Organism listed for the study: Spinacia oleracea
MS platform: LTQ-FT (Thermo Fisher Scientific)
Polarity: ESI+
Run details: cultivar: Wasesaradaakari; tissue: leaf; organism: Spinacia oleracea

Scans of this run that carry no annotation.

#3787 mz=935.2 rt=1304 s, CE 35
mz,intensity
303.9,105
309.1,352
317.1,71
318.1,218
332.9,341
345.3,446
375.2,522
447.1,154
465.0,999
551.1,74
627.0,419
742.0,149
758.3,77
773.0,78
802.6,144
863.4,725
871.2,142
896.1,108

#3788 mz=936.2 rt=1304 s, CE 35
mz,intensity
291.2,37
309.1,539
317.0,60
318.1,197
331.9,20
333.1,999
345.2,53
375.1,253
440.9,36
465.1,338
470.9,43
495.1,118
602.9,26
626.9,122
640.9,37
802.8,162
892.4,31
911.6,22

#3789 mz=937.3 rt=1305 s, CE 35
mz,intensity
375.2,413
464.8,238
466.3,412
471.3,167
594.4,289
677.1,414
711.5,299
767.7,372
774.3,102
789.2,310
861.2,248
878.8,999
900.7,382
908.9,397

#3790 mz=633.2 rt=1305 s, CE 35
mz,intensity
191.1,226
332.3,341
376.6,221
424.9,300
439.0,267
470.5,193
485.2,227
511.4,173
515.2,207
533.9,167
553.6,260
564.8,415
597.2,544
600.2,297
604.5,189
614.8,999
615.4,220
621.7,240

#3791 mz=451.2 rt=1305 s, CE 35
mz,intensity
195.2,160
247.4,558
249.1,346
276.4,238
289.1,599
296.3,235
307.2,185
310.9,177
320.3,358
331.2,323
388.0,310
390.2,263
391.9,186
395.1,577
405.0,999
432.7,482
433.8,944
436.3,287

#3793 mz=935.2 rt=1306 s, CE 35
mz,intensity
309.1,800
329.3,60
331.1,111
332.2,139
333.1,508
375.0,999
411.1,93
417.3,195
465.0,879
519.4,62
521.3,65
550.1,68
611.1,155
626.9,62
734.2,62
802.9,97
831.3,77
857.0,85

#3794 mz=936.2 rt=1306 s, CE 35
mz,intensity
291.2,44
309.1,503
317.1,62
318.2,192
331.0,27
332.1,40
333.0,999
345.1,69
375.2,279
441.1,60
465.1,330
471.1,48
495.0,150
603.1,28
627.1,179
641.2,36
801.8,27
802.6,146

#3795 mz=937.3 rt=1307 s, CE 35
mz,intensity
333.1,980
334.1,459
376.2,753
377.3,406
433.2,354
462.2,447
465.9,416
542.2,839
613.0,486
674.0,680
692.3,459
760.4,602
776.3,574
788.9,772
867.6,999
869.4,397
885.5,550
905.8,661

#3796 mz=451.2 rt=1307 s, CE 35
mz,intensity
137.4,351
191.4,297
202.9,370
204.0,498
279.3,460
289.1,999
291.3,369
296.4,264
304.9,321
373.2,280
379.5,321
391.2,882
406.2,603
412.7,480
414.2,470
415.3,407
433.4,468
435.9,517

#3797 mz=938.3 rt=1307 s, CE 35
mz,intensity
291.5,196
309.5,241
334.1,281
480.2,139
530.1,249
591.9,322
614.6,143
670.3,234
681.1,336
691.2,789
745.1,437
806.0,151
809.1,143
862.4,701
897.0,887
905.4,999
906.4,123
909.1,192

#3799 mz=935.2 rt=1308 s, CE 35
mz,intensity
308.9,148
317.9,70
331.2,57
333.1,244
345.1,90
362.3,56
372.4,110
375.2,646
417.1,90
465.0,999
495.3,132
557.2,54
626.9,79
650.3,41
731.6,65
845.7,62
869.4,103
911.4,237

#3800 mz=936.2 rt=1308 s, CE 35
mz,intensity
309.2,616
317.1,55
318.1,211
332.5,139
333.2,999
345.1,133
375.1,345
441.1,73
447.3,43
465.0,295
466.2,43
477.2,54
495.1,127
627.0,143
773.0,70
802.9,89
807.5,41
922.3,37

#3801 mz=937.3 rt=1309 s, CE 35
mz,intensity
333.3,121
334.9,272
384.4,127
496.2,344
514.3,88
557.9,128
565.0,66
724.2,141
786.0,464
803.1,134
823.3,453
858.5,94
890.5,107
907.5,169
911.3,999
912.0,71
915.5,318

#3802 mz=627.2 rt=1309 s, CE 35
mz,intensity
333.2,186
339.4,74
396.1,106
397.0,186
413.4,245
414.3,229
415.4,161
416.1,92
445.8,190
450.2,118
478.3,188
572.7,86
576.2,76
584.7,151
594.3,153
604.2,319
608.3,999
609.4,706

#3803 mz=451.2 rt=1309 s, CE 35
mz,intensity
205.2,127
215.9,127
257.0,180
270.4,140
271.2,130
287.1,252
292.5,236
296.1,241
360.4,175
390.8,383
405.4,317
409.4,323
415.3,239
423.1,176
433.2,999
435.8,281
438.6,459
440.6,317

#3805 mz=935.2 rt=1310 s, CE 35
mz,intensity
301.1,142
309.1,563
318.2,135
333.0,657
344.8,100
375.2,783
423.1,103
429.2,78
465.1,999
491.3,79
495.0,112
521.5,117
611.2,203
626.9,67
628.5,67
802.6,153
860.8,687
918.0,99

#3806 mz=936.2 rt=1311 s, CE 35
mz,intensity
287.0,290
332.4,140
375.0,182
465.8,98
693.2,561
707.6,91
761.8,347
797.5,355
803.8,150
848.4,999
852.4,540
870.3,716
908.6,84

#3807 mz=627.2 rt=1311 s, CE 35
mz,intensity
229.1,108
333.2,776
365.1,125
378.3,173
381.6,133
396.1,196
404.4,110
413.2,191
414.3,716
451.4,132
475.2,229
478.3,160
479.3,130
559.2,170
606.4,128
608.3,999
609.4,920
610.4,107

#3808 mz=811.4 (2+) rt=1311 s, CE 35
mz,intensity
308.3,48
666.0,208
666.9,48
680.0,594
680.9,133
722.7,186
728.0,53
736.6,999
737.5,166
788.1,154
793.6,61
994.4,49
1065.5,100
1066.4,50
1164.5,189
1165.4,122
1221.4,76
1222.5,65

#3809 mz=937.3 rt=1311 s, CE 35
mz,intensity
275.4,388
465.3,649
469.9,479
580.2,373
645.2,386
657.1,832
680.9,734
734.4,345
745.3,360
761.9,567
799.2,262
834.6,330
865.3,276
904.9,322
908.4,473
909.6,594
919.3,360
920.0,999

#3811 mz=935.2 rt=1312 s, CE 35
mz,intensity
309.1,546
333.1,332
350.0,396
375.1,197
465.1,364
513.3,404
587.3,192
596.4,179
612.4,339
638.7,696
652.6,273
750.5,308
773.2,258
783.3,166
866.6,325
869.2,412
895.5,507
916.0,999

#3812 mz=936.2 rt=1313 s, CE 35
mz,intensity
289.3,503
309.0,433
333.0,999
420.1,386
466.1,803
624.2,420
625.6,327
692.5,830
753.0,598
759.9,349
774.0,784
827.1,577
863.5,366
865.6,397
870.3,351
908.5,712
911.4,753
917.1,449

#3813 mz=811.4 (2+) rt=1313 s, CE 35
mz,intensity
666.0,234
666.9,55
680.0,657
681.0,110
722.6,170
723.5,54
727.7,67
736.6,999
737.4,156
788.0,147
789.0,51
793.2,87
1065.4,78
1066.4,70
1164.5,199
1165.5,136
1221.5,103
1222.4,79

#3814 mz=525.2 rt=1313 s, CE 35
mz,intensity
346.0,186
347.0,144
349.1,999
354.1,117
355.2,122
363.4,106
389.9,112
393.3,100
396.5,143
404.2,160
409.2,122
410.5,893
411.2,100
463.4,106
467.4,165
492.3,143
499.8,310
516.3,111

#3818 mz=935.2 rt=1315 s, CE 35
mz,intensity
274.2,298
301.8,430
309.1,364
314.1,349
348.1,432
372.7,517
424.0,382
465.1,919
488.9,437
579.3,490
612.1,501
612.8,333
664.6,721
825.3,999
869.0,698
884.1,423
899.3,609
917.4,501

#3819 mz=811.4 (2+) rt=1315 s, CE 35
mz,intensity
666.0,328
666.9,113
679.7,384
680.4,634
722.7,221
727.7,95
736.2,436
736.9,999
737.8,84
788.1,238
788.9,124
793.6,132
1065.5,95
1066.4,100
1164.5,272
1165.5,254
1221.4,135
1222.4,145

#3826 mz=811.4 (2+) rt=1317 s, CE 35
mz,intensity
665.8,158
666.5,105
679.8,400
680.5,407
722.7,200
727.6,51
728.4,41
736.6,999
737.4,152
788.0,168
793.2,73
994.4,44
1065.4,100
1066.4,52
1164.5,182
1165.5,145
1221.5,98
1222.5,84

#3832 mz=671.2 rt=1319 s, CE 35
mz,intensity
331.6,17
332.2,75
347.2,999
389.2,15
413.3,13
491.0,34
495.2,36
509.0,41
551.3,19

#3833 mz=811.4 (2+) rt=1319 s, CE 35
mz,intensity
666.2,233
667.0,59
680.2,757
681.0,155
722.4,54
723.0,141
736.7,999
737.4,296
788.4,206
793.2,70
793.9,55
1065.3,60
1066.4,78
1164.5,151
1165.5,224
1166.5,73
1221.5,60
1222.5,117

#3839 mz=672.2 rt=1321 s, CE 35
mz,intensity
332.0,58
333.0,10
347.1,999
348.1,143
389.1,17
491.1,27
508.9,59
510.0,14
